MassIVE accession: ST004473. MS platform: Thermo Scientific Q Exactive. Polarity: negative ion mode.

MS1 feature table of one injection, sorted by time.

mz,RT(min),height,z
311.912,2.97,6.3e4,-
141.046,2.97,4.9e4,-
225.026,2.97,4.4e4,-
158.082,2.97,4.4e4,-
154.881,2.97,4.4e4,-
221.053,2.97,4.0e4,-
243.028,2.97,3.9e4,-
448.103,2.97,3.9e4,-
868.607,2.98,2.4e5,1
150.887,2.98,1.3e5,-
242.103,2.98,8.3e4,-
220.971,2.98,7.0e4,-
164.072,2.98,5.9e4,-
214.988,2.98,5.5e4,-
130.015,2.98,4.2e4,-
162.842,2.99,2.2e5,-
152.884,2.99,1.3e5,-
870.586,2.99,6.8e4,1
866.555,2.99,5.2e4,-
266.804,2.99,4.6e4,-
818.556,2.99,4.1e4,-
126.905,3.00,3.8e5,-
250.982,3.00,3.4e5,-
164.839,3.00,2.1e5,-
209.934,3.00,1.8e5,-
252.979,3.00,1.3e5,-
164.838,3.00,7.4e4,-
842.554,3.00,7.0e4,1
293.029,3.00,6.7e4,-
211.931,3.00,6.4e4,-
166.836,3.01,6.4e4,-
194.906,3.02,2.9e5,-
166.835,3.02,8.1e4,-
74.024,3.02,4.9e4,-
294.931,3.02,4.8e4,-
232.925,3.03,2.2e5,-
138.875,3.03,1.2e5,-
196.994,3.03,1.1e5,-
217.003,3.03,6.3e4,-
236.953,3.03,5.6e4,-
176.983,3.03,5.2e4,-
252.884,3.04,2.6e5,-
116.972,3.04,2.1e5,-
166.984,3.04,1.5e5,-
288.909,3.04,9.1e4,-
201.025,3.04,6.2e4,-
191.859,3.04,6.1e4,-
95.010,3.04,6.1e4,-
128.045,3.04,5.3e4,-
296.929,3.04,4.8e4,-
118.952,3.04,3.8e4,-
286.912,3.05,2.4e5,-
254.882,3.05,2.3e5,-
118.969,3.05,8.2e4,-
117.075,3.05,6.1e4,-
156.965,3.05,5.4e4,-
151.061,3.05,5.2e4,-
77.015,3.05,4.6e4,-
212.928,3.05,4.4e4,-
195.906,3.05,4.3e4,-
174.992,3.05,3.9e4,-
74.962,3.06,1.7e5,-
113.024,3.06,8.5e4,-
123.902,3.06,5.9e4,-
200.889,3.06,4.0e4,-
154.947,3.07,2.5e5,-
156.991,3.07,9.9e4,-
132.920,3.07,5.1e4,-
180.926,3.07,4.6e4,-
80.940,3.07,4.0e4,-
172.958,3.08,3.8e5,-
157.998,3.08,1.1e5,-
95.010,3.08,7.4e4,-
181.009,3.08,5.5e4,-
278.000,3.08,5.4e4,-
235.954,3.09,3.2e5,-
113.022,3.09,1.2e5,-
189.861,3.09,1.2e5,-
176.984,3.09,5.5e4,-
100.986,3.09,5.4e4,-
122.025,3.09,4.7e4,-
332.859,3.09,4.0e4,-
143.868,3.09,3.9e4,-
136.877,3.10,1.5e5,-
198.892,3.10,5.9e4,-
71.013,3.11,1.6e5,-
209.949,3.12,9.7e4,-
149.055,3.13,6.8e4,-
158.124,3.15,2.4e5,-
138.875,3.15,1.3e5,-
268.801,3.15,7.6e4,-
94.951,3.15,7.4e4,-
131.091,3.16,1.2e5,-
76.959,3.16,7.4e4,-
182.930,3.16,5.1e4,-
158.125,3.17,3.5e5,-
227.087,3.17,1.3e5,-
208.845,3.17,4.3e4,-
116.035,3.17,4.1e4,-
130.060,3.18,1.6e5,-
126.031,3.18,7.2e4,-
270.798,3.18,5.0e4,-
136.052,3.19,4.7e4,-
142.051,3.19,4.2e4,-
157.997,3.20,3.9e5,1
96.977,3.20,1.8e5,-
72.009,3.22,6.4e4,-
122.025,3.22,5.4e4,-
108.996,3.25,2.7e5,-
95.010,3.25,7.1e4,-
157.053,3.26,1.3e5,-
158.123,3.27,9.2e4,-
123.056,3.28,4.8e4,-
158.083,3.29,6.2e4,-
188.017,3.29,4.3e4,-
190.087,3.31,2.1e5,1
74.033,3.31,3.9e4,-
163.040,3.32,3.8e5,-
127.076,3.33,5.8e4,-
82.041,3.33,4.5e4,-
94.951,3.34,7.7e4,-
169.017,3.34,6.3e4,-
96.985,3.35,5.2e4,-
241.073,3.37,1.9e5,-
86.025,3.37,1.0e5,-
107.036,3.37,5.1e4,-
134.036,3.37,4.4e4,-
120.057,3.37,4.2e4,-
97.041,3.37,4.1e4,-
99.020,3.37,3.9e4,-
188.035,3.38,2.0e5,-
303.233,3.38,6.4e4,-
195.089,3.38,5.2e4,-
144.101,3.40,1.5e5,-
159.129,3.40,1.1e5,-
218.082,3.41,7.9e4,-
156.046,3.42,1.3e5,-
200.046,3.42,7.0e4,-
177.075,3.42,4.0e4,-
159.001,3.43,9.4e4,-
299.202,3.43,4.3e4,-
157.053,3.44,2.3e5,-
248.997,3.44,5.1e4,-
132.045,3.45,1.4e5,-
169.077,3.45,1.0e5,-
215.083,3.45,9.9e4,-
361.065,3.45,8.6e4,-
297.103,3.45,4.0e4,-
131.069,3.46,2.9e5,-
120.045,3.46,7.8e4,-
147.012,3.46,5.9e4,-
159.058,3.47,2.8e5,-
309.280,3.47,5.5e4,-
176.071,3.48,3.0e5,-
96.960,3.48,1.8e5,-
92.051,3.48,1.1e5,-
309.174,3.48,6.9e4,-
128.045,3.48,4.6e4,-
180.066,3.48,4.5e4,-
87.003,3.48,4.1e4,-
343.285,3.48,3.9e4,-
164.035,3.48,3.2e5,-
312.908,3.48,2.3e5,-
311.296,3.48,1.3e5,-
314.905,3.48,9.8e4,-
257.240,3.48,9.1e4,-
221.082,3.48,7.9e4,-
442.333,3.48,7.4e4,1
72.993,3.48,5.2e4,-
388.878,3.48,4.2e4,-
311.912,3.49,6.4e4,-
447.134,3.49,5.0e4,-
225.140,3.49,4.5e4,-
143.990,3.50,1.6e5,-
257.240,3.50,1.0e5,-
255.102,3.50,9.4e4,-
72.943,3.50,6.4e4,-
393.278,3.52,7.7e4,-
276.978,3.52,6.6e4,-
105.046,3.52,5.4e4,-
124.040,3.52,4.6e4,-
283.416,3.53,8.9e4,-
211.036,3.53,7.8e4,-
414.301,3.53,7.8e4,1
234.981,3.53,5.4e4,-
146.061,3.54,1.3e5,-
313.908,3.54,6.3e4,-
181.941,3.54,4.0e4,-
269.249,3.55,4.6e5,1
279.233,3.55,4.3e5,1
330.919,3.55,3.1e5,1
258.921,3.55,2.3e5,-
267.233,3.55,1.9e5,1
128.999,3.55,8.3e4,-
329.923,3.55,7.1e4,-
300.968,3.55,6.1e4,-
365.246,3.55,5.1e4,-
257.240,3.56,1.6e5,-
264.008,3.56,1.5e5,1
276.932,3.56,9.0e4,-
225.026,3.56,4.6e4,-
255.102,3.57,1.5e5,-
143.990,3.57,1.3e5,-
157.053,3.57,1.3e5,-
181.017,3.57,1.3e5,-
283.112,3.57,8.6e4,1
159.000,3.57,7.4e4,-
314.130,3.57,6.9e4,-
137.987,3.57,6.6e4,-
110.899,3.58,5.5e4,-
118.005,3.58,4.9e4,-
259.921,3.58,4.6e4,-
332.916,3.59,1.2e5,-
70.946,3.59,7.2e4,-
257.925,3.59,6.5e4,-
130.996,3.59,5.9e4,-
143.991,3.60,9.2e4,-
329.153,3.61,5.9e4,-
158.126,3.64,7.2e4,-
315.254,3.65,6.3e4,-
158.125,3.66,3.9e5,-
254.221,3.66,1.8e5,-
144.101,3.66,1.0e5,-
283.418,3.66,6.8e4,-
90.035,3.67,3.9e4,-
157.998,3.68,4.6e5,-
255.104,3.68,1.4e5,-
200.093,3.68,4.3e4,-
94.951,3.69,6.2e4,-
107.036,3.69,4.3e4,-
250.055,3.71,4.2e4,-
397.332,3.73,4.2e4,-
249.052,3.74,2.9e5,-
257.240,3.74,1.7e5,-
156.005,3.74,4.0e4,-
95.025,3.75,4.5e5,-
106.041,3.76,3.8e5,-
183.066,3.76,1.1e5,-
255.364,3.77,1.4e5,1
336.898,3.77,7.9e4,1
293.176,3.78,4.6e5,-
118.030,3.80,1.4e5,-
95.010,3.80,5.9e4,-
239.202,3.81,1.0e5,-
236.105,3.81,6.8e4,-
221.155,3.82,6.6e4,-
102.028,3.82,4.0e4,-
294.179,3.83,8.3e4,-
339.927,3.83,5.9e4,-
181.077,3.84,7.8e4,-
113.055,3.87,2.0e5,-
145.050,3.87,4.6e4,-
157.997,3.88,2.7e5,-
357.938,3.88,4.4e4,-
149.969,3.89,4.1e4,-
136.016,3.89,4.0e4,-
119.947,3.91,4.1e5,-
121.944,3.91,1.6e5,-
186.104,3.92,1.6e5,-
148.952,3.92,1.5e5,-
165.041,3.92,1.4e5,-
223.028,3.92,1.2e5,-
136.048,3.92,8.8e4,-
158.956,3.92,6.9e4,-
346.260,3.92,4.0e4,-
158.125,3.93,2.3e5,-
81.046,3.93,1.9e5,-
396.348,3.93,1.9e5,1
157.998,3.93,1.7e5,-
239.060,3.93,1.3e5,-
134.025,3.93,1.3e5,-
391.289,3.93,9.1e4,-
313.079,3.93,5.9e4,-
369.301,3.93,4.8e4,-
225.186,3.94,1.7e5,-
191.108,3.94,1.0e5,-
105.979,3.94,9.1e4,-
683.583,3.94,5.4e4,-
107.050,3.95,1.2e5,-
115.007,3.95,1.0e5,-
255.104,3.95,7.6e4,-
156.018,3.95,3.9e4,-
179.035,3.96,2.7e5,-
248.973,3.96,2.1e5,-
205.160,3.96,9.9e4,-
213.186,3.97,3.3e5,1
367.358,3.97,1.2e5,-
145.087,3.97,1.1e5,-
141.011,3.97,9.1e4,-
213.015,3.97,7.9e4,-
341.270,3.97,6.4e4,-
328.109,3.97,6.2e4,-
337.311,3.97,5.9e4,-
381.374,3.97,5.6e4,-
168.030,3.97,5.3e4,-
297.280,3.97,5.3e4,-
395.389,3.97,4.5e4,-
487.327,3.97,4.0e4,-
309.174,3.98,1.3e5,1
160.954,3.98,6.8e4,-
163.113,3.98,4.7e4,-
162.056,3.99,3.2e5,1
98.949,3.99,3.2e5,-
110.976,3.99,1.5e5,-
170.997,3.99,9.8e4,-
161.036,3.99,8.4e4,-
279.164,3.99,8.0e4,-
135.945,3.99,5.6e4,-
123.045,3.99,4.9e4,-
153.031,3.99,4.8e4,-
133.992,3.99,4.7e4,-
147.028,3.99,4.3e4,-
185.028,3.99,4.0e4,-
117.004,3.99,3.9e4,-
298.943,4.00,3.3e5,-
214.109,4.00,3.0e5,1
421.227,4.00,2.0e5,1
181.992,4.00,1.0e5,-
257.240,4.00,9.8e4,-
215.119,4.00,9.7e4,-
100.946,4.00,9.4e4,-
143.061,4.00,8.7e4,-
365.118,4.00,8.4e4,-
249.088,4.00,7.4e4,-
169.041,4.00,6.5e4,-
353.201,4.00,6.5e4,-
108.045,4.00,6.4e4,-
196.025,4.00,5.1e4,-
205.062,4.00,4.6e4,-
288.620,4.00,4.4e4,-
243.054,4.00,4.4e4,-
213.964,4.00,4.3e4,-
297.244,4.01,4.3e5,1
393.278,4.01,2.7e5,1
185.155,4.01,2.4e5,1
132.082,4.01,2.2e5,-
365.247,4.01,2.1e5,1
293.179,4.01,2.0e5,-
512.268,4.01,2.0e5,1
203.083,4.01,1.9e5,-
84.009,4.01,1.6e5,-
187.098,4.01,1.4e5,-
108.022,4.01,1.3e5,-
173.004,4.01,1.2e5,-
248.080,4.01,1.1e5,2
248.033,4.01,1.1e5,-
191.979,4.01,9.8e4,-
300.114,4.01,8.5e4,-
329.153,4.01,7.7e4,-
131.071,4.01,7.3e4,-
147.012,4.01,6.6e4,-
141.046,4.01,6.5e4,-
241.039,4.01,6.4e4,-
287.612,4.01,5.6e4,-
463.283,4.01,5.3e4,-
319.241,4.01,5.2e4,-
202.072,4.01,5.2e4,-
162.002,4.01,5.1e4,-
138.092,4.01,4.8e4,-
337.206,4.01,4.5e4,-
173.072,4.04,3.2e5,-
136.040,4.04,2.5e5,-
327.077,4.04,2.2e5,1
97.965,4.04,1.4e5,-
295.228,4.04,1.3e5,-
372.304,4.04,9.4e4,-
167.035,4.04,9.2e4,-
201.103,4.04,8.7e4,-
212.129,4.04,7.4e4,-
291.210,4.04,7.0e4,-
144.035,4.04,6.7e4,-
189.067,4.04,6.4e4,-
255.197,4.04,5.7e4,-
117.046,4.04,5.4e4,-
283.228,4.04,4.9e4,-
99.962,4.04,4.7e4,-
158.028,4.04,4.2e4,-
168.067,4.04,3.9e4,-
369.068,4.06,1.7e5,-
165.019,4.06,1.7e5,-
254.023,4.06,1.6e5,-
299.259,4.06,1.6e5,-
200.093,4.06,1.5e5,-
131.038,4.06,1.4e5,-
149.061,4.06,1.2e5,-
158.127,4.06,1.2e5,-
118.066,4.06,9.4e4,-
150.056,4.06,7.9e4,-
227.165,4.06,7.6e4,-
241.181,4.06,6.9e4,-
254.070,4.06,5.8e4,-
250.049,4.09,4.0e5,-
116.051,4.09,4.0e5,-
313.095,4.09,3.6e5,-
195.089,4.09,3.5e5,-
219.078,4.09,3.1e5,-
162.020,4.09,2.6e5,-
255.055,4.09,2.5e5,-
188.035,4.09,2.5e5,-
196.062,4.09,2.5e5,-
